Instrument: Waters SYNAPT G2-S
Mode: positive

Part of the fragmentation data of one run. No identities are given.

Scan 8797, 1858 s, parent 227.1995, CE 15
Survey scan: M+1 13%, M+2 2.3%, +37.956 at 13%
83.086 466
86.050 390
95.048 359
110.913 297
115.038 297
137.071 343
141.028 219
141.067 297
142.081 999
144.093 406
151.003 578
163.147 437
183.079 421
186.102 531
200.064 312
210.102 624
212.241 578

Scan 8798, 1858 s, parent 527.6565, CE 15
136.059 480
136.064 999
147.079 265
152.084 200
227.198 620
228.202 987
228.207 311
240.975 219
250.087 214
282.875 432
298.925 302
300.888 483
308.993 316
316.934 257
318.891 240
341.115 237
357.946 246
366.178 316
372.027 219
376.955 270
512.440 223
513.948 365

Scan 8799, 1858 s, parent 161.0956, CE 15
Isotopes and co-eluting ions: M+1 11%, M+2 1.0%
96.091 483
102.090 250
115.054 429
133.027 999
133.068 393
134.069 393

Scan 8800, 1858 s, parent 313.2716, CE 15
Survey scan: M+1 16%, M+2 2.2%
91.054 406
107.085 484
110.104 531
124.052 432
131.085 827
145.101 593
176.983 421
177.075 453
187.014 484
193.989 952
205.015 624
242.833 437
248.985 493
250.963 905
254.997 468
266.020 437
267.168 515
281.259 546
282.048 999
282.096 453
283.033 624
313.273 656

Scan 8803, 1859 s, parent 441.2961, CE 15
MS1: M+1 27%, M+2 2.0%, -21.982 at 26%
63.014 219
99.005 316
101.025 226
154.086 247
175.019 227
184.800 227
207.028 233
253.966 378
315.152 534
315.161 199
316.163 247
319.094 261
324.990 502
339.001 213
340.723 213
375.664 233
409.277 845
409.289 295
421.301 282
424.357 337
433.474 240
441.297 999

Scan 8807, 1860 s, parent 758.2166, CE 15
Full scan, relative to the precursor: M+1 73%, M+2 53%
147.065 221
184.074 53
207.031 168
221.083 217
222.086 86
281.050 999
282.050 219
283.049 88
299.062 59
326.967 139
341.016 523
342.012 96
342.022 88
343.013 66
355.068 185
415.036 172
417.031 56
429.088 137
503.103 195
504.103 79
505.101 61
758.218 169

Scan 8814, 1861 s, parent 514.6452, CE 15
89.061 236
114.038 277
124.077 419
136.061 999
220.916 464
236.977 269
248.209 438
261.123 224
296.983 224
298.925 326
300.880 472
300.888 356
330.039 382
353.829 228
354.016 378
361.768 307
377.356 243
396.904 251
405.907 221
454.268 303
469.909 236
495.935 352

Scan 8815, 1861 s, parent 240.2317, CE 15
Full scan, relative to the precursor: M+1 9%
95.085 850
105.071 383
128.059 319
134.991 531
141.069 935
150.968 404
155.088 636
173.098 425
180.002 659
184.033 404
210.018 531
213.071 999
213.138 298
226.040 468
228.069 744
240.228 725
240.235 860

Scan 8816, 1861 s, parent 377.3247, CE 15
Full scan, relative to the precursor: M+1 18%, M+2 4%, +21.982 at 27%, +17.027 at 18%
78.040 545
79.052 726
93.072 999
109.102 954
137.094 635
144.083 907
161.129 500
165.073 363
169.000 976
188.951 590
190.134 840
203.087 749
209.091 363
212.151 522
254.039 636
292.106 726
292.125 431
293.078 522
293.093 681
300.112 522
344.151 749
372.835 454

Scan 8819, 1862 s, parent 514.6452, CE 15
81.070 109
136.062 999
137.063 161
181.118 125
214.075 120
229.210 127
232.077 147
240.264 154
243.814 136
253.982 157
298.934 171
300.885 211
333.949 107
376.950 125
396.904 130
406.971 136
421.351 164
422.466 367
423.475 114
445.012 116
451.994 189
495.936 169

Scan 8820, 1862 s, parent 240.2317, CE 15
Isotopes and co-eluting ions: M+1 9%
84.087 619
91.054 706
123.046 396
124.076 551
127.113 465
129.072 792
130.038 413
130.079 482
133.066 413
142.078 740
143.086 620
150.044 827
153.070 999
157.098 482
167.072 844
169.100 448
199.150 913
225.893 396
226.079 538
226.086 496
229.094 465
240.229 879

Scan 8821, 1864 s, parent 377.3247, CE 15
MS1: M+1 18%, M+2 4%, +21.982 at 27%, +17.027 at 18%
89.059 334
91.052 640
111.118 565
119.086 339
133.101 641
152.078 415
155.085 622
157.025 999
165.101 434
198.943 396
223.112 490
241.154 396
263.983 509
307.131 302
309.318 452
319.190 716
325.271 829
333.182 320
335.348 452
346.978 867
361.271 584
363.751 999

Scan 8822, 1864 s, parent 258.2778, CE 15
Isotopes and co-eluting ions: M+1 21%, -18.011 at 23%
107.087 259
112.959 345
117.069 853
129.042 250
129.070 655
131.087 371
133.104 543
151.115 388
167.018 207
168.023 172
176.085 681
188.114 198
192.984 164
196.001 267
199.143 353
213.165 422
214.130 250
215.176 517
240.272 164
241.269 431
244.085 388
258.278 999

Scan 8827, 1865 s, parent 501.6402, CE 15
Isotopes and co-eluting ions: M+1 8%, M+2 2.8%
67.054 111
70.030 107
121.064 133
136.062 999
173.132 112
218.966 127
220.919 233
232.083 170
243.037 112
261.130 163
273.952 114
282.879 250
298.924 157
300.882 266
312.045 174
317.945 118
318.015 198
372.020 235
379.329 122
388.038 122
451.994 271
472.978 118

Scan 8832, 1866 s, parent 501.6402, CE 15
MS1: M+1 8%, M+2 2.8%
93.070 255
136.062 999
161.126 157
190.964 167
220.924 154
229.858 134
283.026 163
288.944 434
292.237 157
300.878 214
300.888 302
312.050 290
331.993 323
359.216 147
376.953 238
396.906 177
433.982 147
451.990 245
461.072 199
463.018 157
487.210 180
496.262 193

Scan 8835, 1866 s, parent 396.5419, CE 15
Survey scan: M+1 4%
100.030 888
115.010 565
136.061 888
148.971 807
149.921 656
172.153 686
176.187 626
193.161 504
218.963 575
224.055 696
235.153 999
243.119 846
266.865 585
273.747 605
282.850 515
286.097 525
292.309 616
296.296 767
309.063 626
353.749 919
367.303 616
383.109 726

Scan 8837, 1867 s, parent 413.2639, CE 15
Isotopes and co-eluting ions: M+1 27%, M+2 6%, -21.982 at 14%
67.053 179
104.059 136
106.073 179
143.090 299
154.055 210
165.072 221
199.112 151
206.963 182
212.243 311
222.134 101
291.808 136
294.199 151
301.133 294
301.143 273
308.052 120
327.953 156
329.243 116
360.802 113
378.231 124
381.211 128
386.967 214
413.267 999

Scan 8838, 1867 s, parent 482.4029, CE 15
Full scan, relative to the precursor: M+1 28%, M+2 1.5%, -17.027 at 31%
79.054 883
107.050 658
107.084 593
135.085 721
135.121 594
157.164 468
177.113 455
200.958 443
222.969 519
227.204 506
261.085 468
291.142 569
307.260 999
315.800 645
325.270 645
326.272 557
333.308 493
337.310 430
361.246 645
390.116 771
465.369 544
470.175 506

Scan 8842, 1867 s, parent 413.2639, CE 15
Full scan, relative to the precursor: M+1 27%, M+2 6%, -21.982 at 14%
91.054 101
101.059 98
103.053 167
107.999 98
119.051 101
119.085 224
129.070 151
136.077 110
241.161 123
296.918 101
301.140 135
313.181 139
326.966 197
328.958 98
331.054 117
336.881 98
350.905 91
353.225 123
371.141 113
375.872 132
380.286 202
413.261 999

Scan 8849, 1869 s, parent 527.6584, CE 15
94.042 188
117.986 151
131.087 188
136.060 464
149.076 141
163.112 137
241.154 168
247.204 226
256.919 148
275.989 188
282.873 282
285.875 141
300.886 647
312.048 168
319.998 168
349.182 154
355.266 188
361.248 999
372.023 138
376.952 191
451.983 248
461.071 154

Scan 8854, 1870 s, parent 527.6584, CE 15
117.073 128
136.061 999
163.040 180
191.105 134
202.911 246
220.920 250
232.082 218
282.872 259
290.003 163
298.929 122
300.882 434
312.046 355
316.940 186
318.889 151
354.011 122
372.030 137
376.960 209
396.903 204
417.981 143
451.981 178
513.945 350
525.073 134

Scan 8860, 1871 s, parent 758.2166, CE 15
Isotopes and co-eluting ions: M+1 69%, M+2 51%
73.047 62
147.065 164
207.032 94
221.082 350
266.999 114
281.051 999
282.051 169
283.049 131
326.963 142
341.017 377
342.018 176
343.015 83
355.067 207
356.069 70
415.035 153
429.083 103
430.086 60
431.086 102
503.103 161
504.108 67
758.207 124
758.221 65

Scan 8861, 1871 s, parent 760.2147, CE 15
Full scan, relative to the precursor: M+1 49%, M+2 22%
73.047 194
147.065 203
149.044 147
184.072 135
207.031 273
208.032 138
221.084 517
222.083 115
267.001 141
281.051 999
282.050 571
283.046 424
341.017 649
342.014 331
343.017 211
356.068 122
417.034 152
429.086 131
430.089 342
504.105 168
505.105 229
760.215 222

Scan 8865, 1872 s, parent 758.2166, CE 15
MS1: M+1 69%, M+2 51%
73.047 92
147.065 335
207.033 213
221.080 109
221.087 101
266.996 122
281.051 999
282.053 252
283.046 109
299.061 60
326.967 153
341.016 495
342.018 106
343.014 88
355.069 147
415.034 175
416.036 72
429.084 111
429.093 111
503.106 150
504.105 99
758.219 179

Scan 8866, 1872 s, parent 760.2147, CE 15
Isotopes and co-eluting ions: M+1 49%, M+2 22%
73.047 145
147.067 234
148.066 121
207.032 143
221.084 505
222.086 151
281.050 999
282.050 309
283.051 303
326.965 263
328.961 121
341.017 363
342.016 290
343.014 135
355.068 154
356.068 130
357.068 126
415.030 125
430.089 211
431.084 159
503.101 124
760.210 216

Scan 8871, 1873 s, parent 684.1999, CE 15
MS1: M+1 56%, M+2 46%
147.066 248
207.032 568
221.081 563
221.087 147
243.112 123
266.998 307
268.002 141
281.050 471
285.942 257
324.986 110
341.013 714
341.022 333
342.019 747
343.008 208
355.068 728
357.068 283
429.088 999
430.089 379
431.087 198
576.169 129
585.410 138
684.208 148

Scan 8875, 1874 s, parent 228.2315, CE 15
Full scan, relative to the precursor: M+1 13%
58.920 105
93.069 135
103.054 95
105.033 170
131.084 110
150.043 115
151.051 99
159.067 95
172.084 175
173.896 70
176.059 95
176.932 170
177.195 80
185.099 115
201.768 75
202.066 90
203.071 128
203.077 224
228.231 999

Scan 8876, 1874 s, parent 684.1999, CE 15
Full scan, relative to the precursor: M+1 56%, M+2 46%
73.048 147
149.044 80
207.034 327
208.029 82
221.086 329
266.998 216
281.045 84
281.051 241
311.287 96
324.981 105
325.985 121
341.018 999
342.017 335
355.069 296
357.067 126
400.986 174
429.086 359
430.089 279
431.087 134
432.085 96
437.312 86
684.201 235

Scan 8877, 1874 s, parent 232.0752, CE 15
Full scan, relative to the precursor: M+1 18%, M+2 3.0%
78.923 522
87.022 447
90.992 432
103.054 432
109.065 984
128.061 358
142.954 999
151.056 328
176.047 239
176.062 850
179.110 239
190.067 343
203.067 283
204.080 492
205.101 253
215.106 477
232.076 229

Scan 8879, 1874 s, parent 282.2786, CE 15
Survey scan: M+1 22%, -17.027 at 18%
50.915 412
79.057 727
90.921 587
91.054 616
92.922 675
93.070 447
95.087 386
97.036 394
104.946 526
105.062 999
109.085 430
116.048 456
154.925 657
155.137 403
202.259 412
206.774 605
222.047 614
231.783 639
263.016 394
266.847 394
267.069 508
282.275 754
